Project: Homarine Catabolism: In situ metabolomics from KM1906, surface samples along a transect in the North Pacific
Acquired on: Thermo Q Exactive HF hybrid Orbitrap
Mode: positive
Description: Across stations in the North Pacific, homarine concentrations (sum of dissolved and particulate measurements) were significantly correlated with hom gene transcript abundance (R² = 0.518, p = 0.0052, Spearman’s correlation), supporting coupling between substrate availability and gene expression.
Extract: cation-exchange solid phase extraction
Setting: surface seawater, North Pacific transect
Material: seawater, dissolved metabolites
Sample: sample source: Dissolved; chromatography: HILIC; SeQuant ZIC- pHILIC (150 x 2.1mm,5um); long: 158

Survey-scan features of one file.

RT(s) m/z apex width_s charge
3 129.091 8.5e4 7 -
4 143.107 8.4e4 6 -
4 108.045 8.0e4 6 -
4 123.117 6.6e4 7 -
4 215.164 5.3e4 9 -
4 125.060 4.4e4 5 -
4 72.045 4.2e4 5 -
6 68.050 8.4e4 8 -
6 185.118 6.0e4 6 -
7 64.017 8.4e4 21 -
7 99.056 6.6e4 6 -
7 127.087 5.1e4 13 -
7 128.107 4.6e4 6 -
7 140.082 4.0e4 6 -
7 156.102 3.0e4 10 -
8 110.060 4.7e4 12 -
8 106.066 3.0e4 32 -
8 117.114 2.9e4 6 -
9 428.276 2.6e4 10 -
10 358.201 5.6e4 84 -
10 141.113 5.5e4 5 -
10 312.229 5.4e4 14 -
10 408.146 4.5e4 8 -
10 208.155 1.9e4 39 -
11 363.088 7.0e4 7 -
11 367.094 5.4e4 17 -
11 304.248 3.7e4 15 -
11 179.064 3.6e4 23 -
11 365.104 3.4e4 8 -
11 329.280 3.2e4 22 -
11 289.249 3.0e4 21 -
11 388.212 2.9e4 19 -
11 166.144 2.8e4 21 -
11 382.130 2.6e4 16 -
11 225.135 2.0e4 86 -
11 399.395 1.6e4 10 -
12 122.097 8.2e4 25 -
12 136.076 3.9e4 46 -
12 158.097 2.7e4 52 -
12 297.041 2.0e4 6 -
13 141.113 7.3e4 14 -
13 130.065 7.0e4 26 -
14 195.088 3.4e4 83 -
14 319.055 2.7e4 22 -
14 109.065 2.5e4 9 -
14 147.080 2.3e4 39 -
14 198.185 1.8e4 11 -
15 116.053 2.5e4 71 -
16 356.280 2.2e4 22 -
16 552.872 2.2e4 7 -
16 141.983 1.6e4 25 -
17 136.112 4.1e4 16 -
17 262.238 2.9e4 11 -
17 371.327 2.0e4 59 -
17 125.082 1.9e4 79 -
17 80.948 1.6e4 5 -
18 142.086 2.1e4 8 -
18 109.084 1.8e4 13 -
18 210.029 1.8e4 8 -
19 126.075 2.0e4 76 -
19 228.123 1.9e4 14 -
20 384.146 2.4e4 8 -
20 120.081 2.3e4 42 -
20 382.083 2.3e4 25 -
20 178.986 2.3e4 58 -
20 65.027 1.8e4 7 -
20 226.211 1.8e4 7 -
20 246.243 1.7e4 72 -
20 133.064 1.6e4 5 -
20 173.117 2.3e4 10 -
20 150.091 2.0e4 48 -
20 240.171 1.8e4 23 -
20 130.123 1.8e4 11 -
20 213.094 1.7e4 18 -
20 81.071 1.5e4 9 -
22 384.359 3.2e4 90 -
22 244.264 2.6e4 42 -
22 156.991 2.5e4 26 -
22 360.181 2.1e4 88 -
22 147.102 1.8e4 11 -
22 316.285 1.7e4 13 -
22 198.149 1.7e4 36 -
22 149.014 1.5e4 25 -
22 536.166 3.4e4 23 -
22 427.141 1.9e4 34 -
23 288.253 1.9e4 17 -
23 144.102 1.7e4 9 -
24 318.300 1.9e4 35 -
24 462.147 1.5e4 8 -
25 340.349 1.9e4 11 -
25 164.107 1.8e4 17 -
25 306.181 1.8e4 30 -
25 162.985 1.7e4 24 -
26 207.018 3.1e4 50 -
26 189.149 1.5e4 8 -
27 120.056 1.8e4 15 -
28 84.058 3.0e4 89 -
28 71.050 2.1e4 7 -
28 227.516 1.9e4 17 -
29 288.113 7.4e4 64 -
29 184.038 3.1e4 75 -
29 102.067 1.7e4 21 -
29 437.346 1.7e4 7 -
30 103.087 3.0e4 86 -
30 195.123 2.8e4 56 -
30 358.234 2.7e4 48 -
30 186.953 2.3e4 33 -
31 141.113 7.5e4 7 -
32 104.107 1.7e4 29 -
32 186.034 1.5e4 19 -
33 493.328 2.0e4 26 -
33 166.050 1.9e4 62 -
33 302.306 1.7e4 26 -
33 112.112 1.5e4 9 -
33 424.363 1.5e4 6 -
34 227.201 1.5e4 13 -
35 71.050 2.3e4 8 -
35 234.134 1.6e4 37 -
35 332.280 1.6e4 21 -
35 181.015 1.6e4 24 -
36 189.149 1.6e4 11 -
37 314.148 2.7e4 82 -
37 256.059 2.4e4 79 -
37 262.238 1.8e4 18 -
37 270.038 1.7e4 26 -
38 255.075 3.4e4 77 -
38 213.065 2.1e4 49 -
39 230.085 1.5e4 23 -
39 139.988 4.6e4 84 -
39 437.346 1.8e4 12 -
40 359.205 1.6e4 23 -
40 213.093 1.5e4 57 -
42 134.097 2.4e4 11 -
42 183.030 2.2e4 76 -
42 78.956 1.7e4 65 -
43 91.030 7.1e4 65 -
43 186.185 2.1e4 44 -
43 226.211 1.6e4 58 -
43 153.077 1.5e4 23 -
44 188.128 1.8e4 18 -
45 287.121 1.8e4 71 -
46 338.056 2.8e4 42 -
46 384.146 2.1e4 33 -
46 497.970 1.8e4 54 -
46 262.144 1.7e4 26 -
46 117.091 1.5e4 21 -
46 239.149 1.5e4 13 -
47 185.117 1.8e4 27 -
47 85.051 1.8e4 19 -
47 182.118 1.6e4 12 -
47 105.034 1.6e4 20 -
48 258.279 1.7e4 24 -
48 261.143 1.7e4 26 -
48 139.050 1.5e4 8 -
49 316.285 1.8e4 52 -
49 131.163 1.7e4 67 -
49 141.983 1.7e4 44 -
49 95.069 1.5e4 6 -
50 315.301 3.7e4 78 -
50 212.033 3.7e4 78 -
50 256.166 2.6e4 75 -
50 93.070 1.6e4 30 -
50 111.117 1.5e4 16 -
50 275.175 1.5e4 14 -
51 213.160 1.9e4 62 -
51 227.508 1.8e4 10 -
52 185.184 1.8e4 31 -
52 216.067 1.5e4 43 -
53 275.277 1.6e4 24 -
53 533.280 1.6e4 9 -
54 262.238 1.5e4 22 -
54 142.142 1.7e4 11 -
54 209.154 1.5e4 17 -
55 60.058 1.7e4 47 -
55 100.040 1.6e4 60 -
56 243.055 3.8e4 87 -
56 456.883 1.6e4 44 -
57 318.028 3.4e4 74 -
57 172.097 1.7e4 29 -
57 257.071 1.6e4 6 -
58 478.865 2.7e4 62 -
58 399.395 1.5e4 61 -
59 166.975 1.7e4 61 -
59 170.118 1.7e4 15 -
60 138.066 2.7e4 83 -
60 227.505 1.7e4 11 -
60 169.086 1.6e4 14 -
60 200.128 1.6e4 7 -
60 251.985 1.5e4 36 -
61 474.894 3.9e4 71 -
61 259.169 1.5e4 28 -
62 322.910 1.8e4 43 -
63 240.918 1.9e4 33 -
64 339.088 2.7e4 43 -
64 213.114 1.6e4 28 -
64 402.885 1.5e4 17 -
65 156.102 1.7e4 22 -
66 146.980 6.4e4 81 -
66 71.050 1.8e4 13 -
66 383.114 1.5e4 50 -
67 306.181 1.6e4 40 -
67 133.064 1.5e4 12 -
68 399.109 2.3e4 32 -
68 193.134 2.1e4 84 -
68 243.207 1.9e4 50 -
70 235.081 2.7e4 54 -
70 399.891 2.1e4 78 -
70 401.887 2.1e4 82 -
70 181.015 2.0e4 41 -
73 137.057 2.9e4 9 -
73 70.041 2.1e4 16 -
73 136.062 2.0e4 10 -
73 227.500 1.8e4 20 -
73 425.267 1.7e4 19 -
73 148.035 1.5e4 41 -
73 96.056 4.4e4 17 -
73 69.045 4.1e4 16 -
73 85.051 3.6e4 11 -
73 107.061 3.6e4 15 -
73 120.056 3.5e4 15 -
73 234.185 3.4e4 42 -
73 144.081 3.0e4 18 -
73 108.045 1.9e4 23 -
73 99.100 1.5e4 25 -
74 96.045 6.8e4 11 -
74 111.067 3.0e4 24 -
74 318.300 2.0e4 36 -
74 97.051 2.0e4 20 -
74 208.170 2.0e4 58 -
74 288.253 1.9e4 58 -
76 123.056 2.3e4 13 -
76 157.097 1.9e4 77 -
76 383.114 1.7e4 14 -
76 258.086 1.6e4 46 -
76 154.123 1.6e4 21 -
77 112.112 1.7e4 17 -
77 153.077 1.6e4 11 -
77 129.091 1.6e4 18 -
77 416.374 1.5e4 12 -
78 381.384 1.5e4 14 -
78 278.212 1.5e4 30 -
79 101.079 2.6e4 84 -
79 227.201 2.0e4 42 -
79 359.205 1.5e4 12 -
79 169.170 1.5e4 8 -
80 330.264 1.7e4 70 -
81 112.051 2.6e4 81 -
81 262.238 2.0e4 12 -
81 170.154 1.7e4 45 -
81 84.045 1.5e4 9 -
82 185.117 1.8e4 17 -
82 185.184 1.6e4 9 -
82 188.128 1.5e4 17 -
84 353.936 2.8e4 29 -
84 278.903 2.3e4 34 -
84 156.991 2.1e4 40 -
84 468.390 1.7e4 10 -
84 275.175 1.6e4 7 -
84 778.232 1.6e4 6 -
85 628.195 5.6e4 5 1
85 702.214 3.2e4 5 1
85 371.101 3.2e4 7 -
85 777.234 2.0e4 4 -
85 164.107 1.7e4 32 -
85 124.112 1.5e4 24 -
86 335.011 7.4e4 7 -
86 554.176 5.1e4 6 1
86 475.298 2.7e4 24 -
86 391.073 2.3e4 5 -
86 776.233 2.3e4 6 -
86 60.058 2.0e4 18 -
86 384.146 1.9e4 18 -
86 275.278 1.8e4 34 -
86 104.037 1.6e4 26 -
87 480.157 4.5e4 7 1
87 336.326 4.2e4 91 -
87 389.112 2.9e4 10 -
87 297.083 2.8e4 8 -
87 463.131 2.7e4 6 -
87 332.186 2.6e4 47 -
87 560.471 2.6e4 5 -
87 312.041 2.4e4 37 -
87 532.440 2.3e4 6 -
87 334.310 1.6e4 30 -
88 256.264 3.7e4 75 -
88 223.064 3.7e4 8 -
88 228.232 3.0e4 45 -
88 359.205 1.8e4 5 -
88 208.170 1.7e4 5 -
88 420.332 1.5e4 16 -
89 317.171 3.1e4 10 -
89 345.202 3.1e4 4 -
89 355.368 2.5e4 51 -
89 348.202 2.0e4 6 -
89 104.107 1.8e4 51 -
90 364.197 4.7e4 10 -
90 473.265 4.4e4 11 -
90 319.139 4.3e4 12 -
90 488.301 3.1e4 5 -
90 198.128 2.8e4 18 -
90 302.306 1.7e4 52 -
90 218.937 1.7e4 10 -
90 340.349 1.6e4 52 -
91 106.053 3.3e4 58 -
91 382.130 2.2e4 28 -
92 281.139 1.8e4 9 -
93 264.144 6.7e4 8 -
93 355.042 3.3e4 6 -
93 260.164 3.0e4 7 -
93 268.154 2.0e4 12 -
93 304.176 1.6e4 9 -
93 253.122 1.5e4 5 -
93 119.086 5.3e4 29 -
93 320.128 3.2e4 10 -
93 322.186 3.0e4 10 -
93 316.165 3.0e4 10 -
93 280.176 2.8e4 10 -
93 313.176 2.5e4 70 -
93 390.269 2.1e4 8 -
94 292.223 5.1e4 11 -
94 277.128 3.1e4 9 -
94 293.196 2.8e4 7 -
94 250.201 2.7e4 8 -
94 680.481 2.5e4 12 -
94 493.328 2.3e4 55 -
94 308.207 2.2e4 5 -
94 282.170 2.1e4 7 -
94 552.871 1.9e4 77 -
94 294.155 1.8e4 6 -
95 316.188 6.6e4 11 -
95 213.149 5.5e4 17 -
95 250.165 4.7e4 9 -
95 258.206 4.7e4 7 -
95 211.169 4.3e4 13 -
95 310.222 3.7e4 12 -
95 355.169 3.2e4 10 -
95 228.105 2.6e4 7 -
95 237.185 2.2e4 9 -
95 328.101 2.2e4 7 -
95 396.395 2.0e4 5 -
95 286.111 2.0e4 5 -
96 157.123 6.4e4 10 -
96 236.073 4.8e4 30 -
96 236.165 4.6e4 10 -
96 287.179 4.4e4 10 -
96 288.290 4.0e4 14 -
96 286.201 3.8e4 26 -
96 396.916 3.7e4 40 -
96 254.139 3.0e4 9 -
96 193.002 2.3e4 27 -
96 150.027 2.3e4 15 -
96 258.080 2.2e4 4 -
96 343.154 2.2e4 10 -
96 269.175 2.1e4 5 -
97 171.138 8.0e4 10 -
97 303.137 5.5e4 10 -
97 354.099 4.0e4 16 -
97 469.938 3.9e4 7 -
97 326.254 3.6e4 7 -
97 153.128 3.5e4 13 -
97 219.048 3.2e4 10 -
97 327.138 2.8e4 7 -
97 294.077 2.6e4 11 -
97 314.233 2.6e4 5 -
97 186.185 2.4e4 32 -
98 123.081 7.4e4 27 -
98 185.154 5.4e4 16 -
98 275.106 3.7e4 7 -
98 272.222 2.1e4 10 -
98 177.127 2.1e4 8 -
98 277.098 2.1e4 7 -
98 232.114 2.1e4 7 -
99 195.138 8.5e4 14 -
99 98.985 7.9e4 11 -
99 280.212 7.6e4 9 -
99 238.165 7.5e4 8 -
99 165.091 7.2e4 20 -
99 225.149 6.1e4 16 -
99 391.961 5.8e4 12 -
99 233.175 4.3e4 12 -
99 266.196 4.3e4 8 -
99 204.138 3.9e4 12 -
99 260.222 2.5e4 5 -
99 167.143 2.2e4 10 -
99 251.164 2.0e4 8 -
99 294.191 1.8e4 8 -
100 294.952 7.4e4 81 -
100 197.154 7.2e4 12 -
100 221.138 5.8e4 8 -
100 177.149 5.4e4 8 -
100 135.081 4.7e4 6 -
100 309.227 4.2e4 9 -
100 244.155 4.1e4 11 -
100 296.243 4.0e4 8 -
100 249.170 3.4e4 5 -
100 127.112 3.2e4 7 -
100 262.144 3.2e4 7 -
100 235.169 3.2e4 12 -
100 251.201 2.8e4 7 -
101 313.996 8.4e4 26 -
